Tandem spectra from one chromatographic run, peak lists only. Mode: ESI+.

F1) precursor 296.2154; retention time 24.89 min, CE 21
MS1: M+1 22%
```
90.9767   140
108.1467   55
125.1073   223
125.9706   63
163.1903   55
203.0856   396
207.1856   371
212.2677   62
296.2156   1000
```

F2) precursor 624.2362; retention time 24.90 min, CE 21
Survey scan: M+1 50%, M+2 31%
```
208.2343   405
209.8507   537
221.0843   580
239.0958   653
251.8439   432
289.8458   391
295.1035   661
392.4277   421
624.2356   1000
```

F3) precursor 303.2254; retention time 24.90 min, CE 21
```
99.9346   433
102.1276   1000
104.0499   498
193.9575   440
```

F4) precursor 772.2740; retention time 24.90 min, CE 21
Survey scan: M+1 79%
```
112.1359   718
120.1584   821
131.9397   629
239.0950   829
239.7838   701
772.2744   1000
```

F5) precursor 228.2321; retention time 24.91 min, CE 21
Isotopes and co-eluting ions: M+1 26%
```
61.9706   79
209.7588   85
209.7743   69
228.2322   1000
```

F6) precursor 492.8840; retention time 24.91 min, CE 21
```
80.0059   157
102.1278   877
114.1115   131
158.9643   480
169.8643   136
180.1931   141
187.8190   154
203.0855   1000
234.2506   137
342.9819   162
362.3146   143
492.8831   298
```

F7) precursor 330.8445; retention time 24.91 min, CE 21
```
74.0097   205
119.9426   211
203.0853   1000
235.9385   198
330.8425   207
```

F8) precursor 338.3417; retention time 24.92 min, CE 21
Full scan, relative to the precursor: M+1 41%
```
53.0532   172
57.0493   174
57.9832   182
146.0107   171
149.9247   166
194.1912   168
198.1497   188
235.1730   186
296.2627   180
338.3413   1000
```

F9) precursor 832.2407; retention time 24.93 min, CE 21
```
106.0512   190
109.8978   184
203.0853   1000
281.0505   310
299.0613   337
355.0702   724
356.0707   599
515.5010   187
518.5911   188
539.7320   233
663.2884   161
707.9552   175
```

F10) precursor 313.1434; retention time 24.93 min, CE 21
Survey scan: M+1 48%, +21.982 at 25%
```
81.0298   947
127.9404   1000
141.8920   927
263.0470   992
```

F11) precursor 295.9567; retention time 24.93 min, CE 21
```
90.9767   505
104.0679   132
125.1072   308
137.8318   137
207.1854   1000
212.9252   144
```

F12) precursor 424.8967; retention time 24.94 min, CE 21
```
81.0965   203
100.8769   188
109.0271   191
116.0703   229
158.9641   723
203.0850   1000
320.3799   191
424.8955   411
```

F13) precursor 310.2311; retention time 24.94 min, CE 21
```
77.9482   169
99.9044   171
125.1075   245
202.0775   1000
207.1857   495
276.9827   149
310.2307   783
```

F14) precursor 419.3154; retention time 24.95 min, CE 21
```
61.0442   148
63.9820   134
114.0619   140
202.0776   1000
259.7937   151
282.9068   164
337.2614   156
```

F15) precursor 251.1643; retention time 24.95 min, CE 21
```
94.0251   159
192.0543   193
202.0777   884
251.1639   1000
```

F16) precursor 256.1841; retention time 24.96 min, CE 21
```
76.0471   16
150.1558   17
184.8659   17
194.0092   112
202.0777   93
256.1841   1000
```

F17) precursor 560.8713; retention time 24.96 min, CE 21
```
98.1161   166
150.9089   158
158.9641   193
202.0782   1000
288.9207   226
295.2777   173
296.3321   185
410.6540   159
424.1060   178
424.8961   186
499.7683   178
```

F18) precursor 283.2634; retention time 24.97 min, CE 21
```
58.9389   228
58.9833   199
60.0768   188
116.9570   187
202.0781   1000
268.7615   240
283.2632   461
```

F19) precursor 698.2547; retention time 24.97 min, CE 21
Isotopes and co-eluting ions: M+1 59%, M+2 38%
```
126.8367   205
130.0103   188
202.0775   1000
221.0841   363
225.0441   249
239.0952   381
242.8984   186
287.2619   194
295.1037   436
299.0617   294
369.1223   402
576.2220   219
698.2549   727
```

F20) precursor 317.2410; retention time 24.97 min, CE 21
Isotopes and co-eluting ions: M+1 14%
```
102.1278   847
121.9798   191
128.0726   160
177.2156   183
202.0779   1000
252.9248   187
289.8964   177
```

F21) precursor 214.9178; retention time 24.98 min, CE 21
```
74.0366   147
74.0969   176
125.8333   155
154.1589   224
158.0269   168
178.1495   171
202.0772   1000
```

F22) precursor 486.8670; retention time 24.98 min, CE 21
```
136.1649   149
158.9637   148
176.9810   157
202.0777   1000
203.0857   199
238.1791   161
350.8920   139
377.7897   157
416.9358   161
470.4892   143
```

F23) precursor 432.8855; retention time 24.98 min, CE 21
```
98.9840   182
128.9165   137
171.8060   147
175.8273   134
186.1887   150
202.0779   1000
203.0855   213
384.8280   156
```

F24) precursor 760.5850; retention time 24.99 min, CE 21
```
184.0737   426
221.0849   319
281.0505   383
283.0476   626
299.0625   1000
300.0624   333
301.0599   520
359.0275   382
360.0277   287
361.0260   338
429.0870   298
429.6905   305
431.0901   352
760.5812   405
```

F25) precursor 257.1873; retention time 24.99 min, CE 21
```
135.0921   112
168.0677   164
226.0384   118
257.1880   1000
```

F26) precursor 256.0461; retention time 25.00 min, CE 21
```
88.0755   91
149.8857   72
157.1631   104
177.2055   85
194.0091   660
203.0857   673
250.9364   79
256.0458   1000
```

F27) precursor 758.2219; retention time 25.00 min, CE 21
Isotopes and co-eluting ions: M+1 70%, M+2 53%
```
149.0447   56
167.0554   51
203.0853   262
225.0426   60
239.0951   56
281.0513   118
299.0616   311
341.0173   42
355.0706   113
359.0291   130
415.0367   129
429.0894   145
503.1068   98
758.2209   1000
```

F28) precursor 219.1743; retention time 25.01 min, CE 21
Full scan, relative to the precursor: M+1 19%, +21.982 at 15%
```
56.0851   62
182.2140   66
201.9479   74
219.1742   1000
```

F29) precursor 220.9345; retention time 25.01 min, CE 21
```
73.0372   259
82.9942   286
90.9768   1000
167.8710   356
205.1586   299
220.9341   300
```

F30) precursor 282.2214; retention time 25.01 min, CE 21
```
72.9713   83
75.0438   81
119.0775   93
203.0853   1000
282.2220   446
```

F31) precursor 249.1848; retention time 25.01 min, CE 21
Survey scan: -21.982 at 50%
```
58.9245   227
85.1058   207
201.0491   305
249.1848   1000
```

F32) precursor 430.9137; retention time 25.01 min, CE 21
```
98.9844   986
158.9643   1000
170.1500   813
235.9483   900
345.4273   847
397.1805   788
```

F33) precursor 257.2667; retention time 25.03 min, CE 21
```
98.9206   79
257.2671   1000
```

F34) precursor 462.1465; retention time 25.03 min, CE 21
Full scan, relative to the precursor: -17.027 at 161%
```
59.9978   843
78.0946   840
78.8937   876
163.1226   954
421.8600   1000
```

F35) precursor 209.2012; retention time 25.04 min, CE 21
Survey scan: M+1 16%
```
87.9099   21
98.9342   24
149.0235   21
202.0657   35
203.0851   115
206.1546   22
209.2013   1000
```

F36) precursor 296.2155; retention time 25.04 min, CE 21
```
90.9767   129
94.0208   67
125.1074   215
125.9901   61
207.1856   411
296.2153   1000
```

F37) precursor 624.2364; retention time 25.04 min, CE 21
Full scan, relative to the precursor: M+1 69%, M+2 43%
```
73.0096   464
82.8998   534
91.9390   582
153.8667   444
221.0844   741
239.0944   466
369.1222   588
624.2346   1000
```

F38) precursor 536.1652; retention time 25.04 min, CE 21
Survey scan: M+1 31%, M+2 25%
```
208.8931   353
211.7753   346
299.0622   443
310.3366   331
341.3557   346
519.1371   362
536.1663   1000
```

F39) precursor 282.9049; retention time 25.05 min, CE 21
```
87.9794   746
157.1664   891
173.0540   741
182.9364   715
202.8865   704
282.9056   1000
```

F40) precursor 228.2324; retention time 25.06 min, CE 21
```
51.9885   56
99.0670   61
181.9508   55
228.2322   1000
```

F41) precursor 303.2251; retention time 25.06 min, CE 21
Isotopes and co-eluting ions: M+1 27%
```
54.0894   415
73.4444   401
102.1279   1000
103.6757   479
104.7096   406
104.8224   353
148.7552   396
162.5551   362
164.6877   386
289.6748   361
```

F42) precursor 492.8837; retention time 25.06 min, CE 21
```
80.9027   185
88.0766   187
102.1277   1000
158.9641   598
165.1910   186
242.0945   202
356.9066   203
388.6854   182
426.0722   209
492.8819   317
```

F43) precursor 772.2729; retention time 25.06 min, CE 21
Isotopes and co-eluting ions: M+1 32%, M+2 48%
```
91.0804   922
214.0115   791
225.0417   743
424.2351   770
772.2718   1000
```

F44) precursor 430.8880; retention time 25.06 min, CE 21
```
91.9875   148
97.9286   127
158.9643   195
199.9216   141
203.0853   1000
337.1956   147
430.8871   197
```

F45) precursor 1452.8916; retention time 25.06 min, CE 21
```
297.1018   852
356.0414   993
359.6966   956
457.8887   1000
649.5371   953
1273.8083   917
```

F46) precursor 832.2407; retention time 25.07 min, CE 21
```
112.9327   61
158.9517   60
203.0854   399
221.0850   137
239.0950   62
281.0515   97
285.0110   85
299.0621   176
355.0691   613
359.0284   102
369.9111   61
415.0380   73
622.8834   61
832.2393   1000
```

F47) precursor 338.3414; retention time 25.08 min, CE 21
```
59.9752   172
160.8188   178
286.8862   194
338.3418   1000
```

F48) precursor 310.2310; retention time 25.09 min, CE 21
```
142.1443   217
207.1856   248
295.8917   215
310.2317   1000
```

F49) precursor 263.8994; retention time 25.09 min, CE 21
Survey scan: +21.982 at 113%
```
69.1904   919
73.8852   940
106.2846   1000
132.1610   912
232.9093   903
```

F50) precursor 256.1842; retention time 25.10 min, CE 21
```
52.9351   19
122.0341   16
194.0093   101
221.8458   17
256.1841   1000
```

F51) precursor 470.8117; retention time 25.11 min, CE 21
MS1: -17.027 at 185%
```
54.9230   196
73.9125   212
202.0655   297
203.0851   1000
305.0022   204
```

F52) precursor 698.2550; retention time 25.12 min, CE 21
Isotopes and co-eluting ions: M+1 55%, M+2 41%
```
87.8700   693
109.9953   880
166.1346   711
221.0838   1000
269.8833   816
311.2474   748
386.0931   819
```

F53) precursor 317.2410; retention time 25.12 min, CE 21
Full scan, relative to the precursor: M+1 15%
```
51.9444   427
56.9035   408
102.1279   1000
162.0312   387
```

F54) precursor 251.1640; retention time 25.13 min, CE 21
```
82.0973   188
98.9843   222
223.0749   237
247.7974   208
251.1647   1000
```

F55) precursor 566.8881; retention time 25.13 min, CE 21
```
348.3495   911
446.2492   1000
469.8406   963
```

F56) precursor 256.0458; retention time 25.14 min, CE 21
```
184.1579   73
194.0092   602
256.0457   1000
```

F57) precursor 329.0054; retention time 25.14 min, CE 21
```
91.9274   1000
96.1043   941
123.9631   823
176.1045   928
292.0329   827
```

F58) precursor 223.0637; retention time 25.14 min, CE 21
```
55.9942   142
72.9007   170
93.9719   138
96.0762   144
142.8168   143
210.1620   144
223.0638   1000
```

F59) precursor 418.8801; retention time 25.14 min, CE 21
```
71.9309   126
78.0547   131
79.0667   131
105.0727   130
123.0504   125
183.9203   140
203.0853   1000
251.0269   126
324.3874   125
404.9062   173
```

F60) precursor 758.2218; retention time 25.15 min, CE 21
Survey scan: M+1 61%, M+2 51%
```
149.0449   68
167.0557   51
221.0841   79
225.0431   45
239.0949   56
281.0511   96
299.0619   348
341.0186   67
355.0708   119
359.0286   167
415.0366   157
429.0887   122
503.1067   108
758.2215   1000
```

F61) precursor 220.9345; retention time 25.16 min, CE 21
```
90.9766   587
112.0260   160
147.9743   142
202.0779   1000
```

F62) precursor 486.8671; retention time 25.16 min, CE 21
```
60.0501   186
117.8773   170
146.1656   176
166.1962   156
189.8939   193
202.0777   1000
203.0827   263
263.7191   168
275.3105   181
461.9561   187
```

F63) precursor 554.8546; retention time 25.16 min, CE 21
```
116.8596   157
202.0775   1000
203.0855   188
245.8280   122
285.7301   143
392.1749   145
407.0995   129
512.0586   193
```

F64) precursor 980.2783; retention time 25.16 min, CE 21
```
111.8536   223
202.0776   1000
325.7809   222
437.4437   280
581.6803   209
817.2493   271
980.2766   276
```

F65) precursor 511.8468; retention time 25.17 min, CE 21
```
62.9146   123
82.0331   138
90.9129   123
202.0776   1000
259.1564   144
262.8134   131
428.0385   136
```

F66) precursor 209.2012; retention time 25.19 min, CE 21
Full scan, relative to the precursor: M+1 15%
```
57.0786   18
64.9442   22
176.1007   18
202.0779   140
203.0838   25
209.2012   1000
```

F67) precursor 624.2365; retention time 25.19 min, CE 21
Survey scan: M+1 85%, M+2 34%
```
124.1609   183
202.0777   1000
203.0844   163
239.0949   174
295.1033   191
369.1219   187
461.3018   150
515.3115   159
532.2978   181
554.0540   156
607.2079   185
624.2339   670
```

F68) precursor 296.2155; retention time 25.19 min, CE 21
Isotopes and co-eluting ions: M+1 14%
```
58.0166   56
84.9240   66
90.9767   206
125.1075   191
202.0773   453
203.0818   80
207.1855   484
219.9416   73
258.8790   65
296.2153   1000
```

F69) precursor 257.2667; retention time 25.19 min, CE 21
```
73.9648   79
77.8724   95
124.1243   77
202.0776   391
235.1317   97
257.2668   1000
```

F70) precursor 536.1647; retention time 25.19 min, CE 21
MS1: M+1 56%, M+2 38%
```
70.9060   371
127.9434   406
246.9080   330
299.0626   527
447.4719   452
449.5332   345
536.1659   1000
```

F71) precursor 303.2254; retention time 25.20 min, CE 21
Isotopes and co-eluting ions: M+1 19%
```
102.1275   272
138.0806   138
150.9112   116
165.1839   109
203.0857   1000
275.3418   121
278.0588   145
```

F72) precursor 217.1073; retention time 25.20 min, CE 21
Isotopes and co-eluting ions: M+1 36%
```
65.0288   64
155.0704   226
173.0813   210
203.0852   490
217.1060   1000
```

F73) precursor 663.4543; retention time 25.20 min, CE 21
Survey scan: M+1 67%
```
90.8820   106
103.9199   165
148.0987   113
168.0231   128
193.9603   115
203.0855   1000
354.0186   119
386.3482   151
500.4297   134
545.0043   130
663.4540   188
```

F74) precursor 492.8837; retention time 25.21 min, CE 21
```
92.0803   203
102.1276   1000
158.9641   531
180.9315   195
356.9105   213
492.8846   258
```

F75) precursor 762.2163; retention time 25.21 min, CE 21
```
113.1264   194
161.9408   176
168.0928   198
198.7775   192
762.2225   1000
```

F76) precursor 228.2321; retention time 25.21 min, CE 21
```
66.9697   58
69.6466   60
71.4268   56
75.8279   54
86.3505   59
93.6758   69
128.3918   59
228.2324   1000
```

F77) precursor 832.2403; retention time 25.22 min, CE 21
```
201.9146   48
221.0845   81
281.0525   71
299.0618   223
355.0692   534
359.0284   80
415.0367   108
459.1439   58
531.9811   57
728.9091   63
832.2400   1000
```

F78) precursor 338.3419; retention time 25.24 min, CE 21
```
203.0704   198
237.0463   210
335.3263   196
338.3424   1000
```

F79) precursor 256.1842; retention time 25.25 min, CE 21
```
85.9828   19
95.8647   19
194.0091   142
256.1840   1000
```

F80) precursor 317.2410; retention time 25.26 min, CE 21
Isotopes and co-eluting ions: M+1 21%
```
63.0207   304
66.0967   301
88.1148   340
102.1277   1000
141.0809   312
```

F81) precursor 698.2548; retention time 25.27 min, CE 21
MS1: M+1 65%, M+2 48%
```
106.9672   143
200.1019   147
221.0848   298
225.0434   311
239.0949   448
281.0515   163
295.1038   399
339.3890   200
356.9616   168
369.1230   292
370.1845   147
647.9888   167
698.2519   1000
```

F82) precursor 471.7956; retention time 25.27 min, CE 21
```
69.0554   1000
83.1078   915
130.9848   901
204.0105   1000
222.0300   892
400.0878   927
```

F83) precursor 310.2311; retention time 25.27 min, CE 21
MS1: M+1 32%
```
58.9404   174
70.9982   182
86.1219   223
125.1073   273
193.0205   194
203.0854   847
207.1855   563
310.2303   1000
```

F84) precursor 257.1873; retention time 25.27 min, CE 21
```
59.0240   110
66.0639   106
195.0120   113
243.8406   102
255.1727   98
257.1871   1000
```

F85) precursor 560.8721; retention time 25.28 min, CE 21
```
203.0852   1000
274.7575   167
276.9747   167
288.9227   223
368.2182   202
388.7856   187
411.8402   189
```

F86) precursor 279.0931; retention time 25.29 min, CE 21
```
57.0700   145
149.0234   1000
167.0348   210
201.1459   137
251.0705   206
259.1535   142
279.0930   958
```

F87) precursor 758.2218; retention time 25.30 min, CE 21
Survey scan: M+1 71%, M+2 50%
```
149.0446   80
167.0555   69
203.0855   160
221.0841   61
225.0432   73
239.0951   91
281.0510   147
299.0618   371
355.0684   123
359.0286   204
415.0365   161
429.0880   110
503.1065   103
758.2214   1000
```

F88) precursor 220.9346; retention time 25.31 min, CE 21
```
62.9461   256
90.9766   1000
220.9365   257
```

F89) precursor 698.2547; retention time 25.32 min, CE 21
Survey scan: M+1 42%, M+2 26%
```
80.8991   141
203.0856   1000
231.2681   146
407.0154   131
413.1453   166
462.7958   162
```

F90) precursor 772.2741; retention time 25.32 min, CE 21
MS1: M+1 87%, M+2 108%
```
198.1715   157
203.0849   1000
254.2260   149
293.0174   162
298.3120   186
507.5540   170
772.2702   179
```

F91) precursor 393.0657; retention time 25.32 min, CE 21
```
72.0360   221
79.0867   180
125.1025   186
137.0461   206
149.0237   207
203.0850   1000
393.0674   197
```

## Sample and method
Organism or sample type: Homo sapiens; human cytomegalovirus
Acquired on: Thermo Orbitrap Exploris 240
Time: 72 hours post infection
Material: cultured primary fibroblast cells
Method: positive mode, reversed phase C18
Strain: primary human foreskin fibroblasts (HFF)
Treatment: HCMV infection with vehicle (water)
Sample: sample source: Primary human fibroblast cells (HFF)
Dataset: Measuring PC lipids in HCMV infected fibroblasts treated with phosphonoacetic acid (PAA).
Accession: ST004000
